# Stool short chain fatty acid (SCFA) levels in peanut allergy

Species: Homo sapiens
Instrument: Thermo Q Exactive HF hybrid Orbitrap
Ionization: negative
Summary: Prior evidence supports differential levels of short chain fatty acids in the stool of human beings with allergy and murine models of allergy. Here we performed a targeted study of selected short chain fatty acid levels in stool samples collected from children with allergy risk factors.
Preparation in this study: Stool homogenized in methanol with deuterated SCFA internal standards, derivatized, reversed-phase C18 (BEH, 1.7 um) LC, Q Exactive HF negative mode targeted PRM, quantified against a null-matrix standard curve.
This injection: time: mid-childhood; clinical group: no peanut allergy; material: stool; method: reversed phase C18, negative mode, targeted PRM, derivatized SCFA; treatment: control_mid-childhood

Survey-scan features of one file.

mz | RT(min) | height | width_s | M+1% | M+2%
354.9756 | 5.18 | 6.7e3 | 4 | - | -
251.0150 | 5.18 | 6.1e3 | 10 | - | -
393.0373 | 5.18 | 2.5e4 | 4 | - | -
369.9985 | 5.18 | 1.1e4 | 2 | - | -
363.0043 | 5.18 | 8.2e3 | 3 | - | -
363.9653 | 5.18 | 8.1e3 | 4 | - | -
295.2050 | 5.18 | 7.4e3 | 3 | - | -
392.8470 | 5.18 | 6.8e3 | 12 | - | -
446.9067 | 5.18 | 6.5e3 | 22 | - | -
457.9844 | 5.18 | 6.3e3 | 2 | - | -
402.9970 | 5.19 | 8.9e3 | 4 | - | -
200.9193 | 5.19 | 8.1e3 | 31 | - | -
206.8429 | 5.19 | 6.8e3 | 18 | - | -
218.8685 | 5.19 | 6.5e3 | 5 | - | -
219.9232 | 5.19 | 2.0e4 | 5 | - | -
236.7590 | 5.19 | 1.7e4 | 4 | - | -
218.8659 | 5.19 | 5.9e3 | 3 | - | -
180.8123 | 5.20 | 8.2e3 | 2 | - | -
185.0273 | 5.20 | 7.5e3 | 42 | - | -
420.2737 | 5.20 | 7.4e3 | 2 | - | -
252.9953 | 5.20 | 6.7e3 | 15 | - | -
176.9515 | 5.20 | 9.1e3 | 85 | - | -
194.9327 | 5.20 | 6.2e3 | 11 | - | -
211.0033 | 5.20 | 6.0e3 | 2 | - | -
209.9293 | 5.20 | 5.9e3 | 2 | - | -
204.9928 | 5.20 | 5.9e3 | 10 | - | -
170.9436 | 5.21 | 3.3e4 | 4 | - | -
263.1566 | 5.21 | 1.4e4 | 3 | - | -
236.8874 | 5.21 | 6.6e3 | 7 | - | -
231.8538 | 5.21 | 6.5e3 | 6 | - | -
326.9041 | 5.21 | 6.5e3 | 5 | - | -
199.9360 | 5.21 | 6.3e3 | 10 | - | -
195.9273 | 5.21 | 6.3e3 | 4 | - | -
256.8223 | 5.21 | 6.2e3 | 2 | - | -
315.8338 | 5.21 | 6.2e3 | 6 | - | -
187.0383 | 5.21 | 6.1e3 | 10 | - | -
272.8993 | 5.22 | 1.1e4 | 89 | - | -
369.8616 | 5.22 | 7.3e3 | 16 | - | -
263.8558 | 5.22 | 7.7e3 | 16 | - | -
351.9012 | 5.22 | 6.8e3 | 7 | - | -
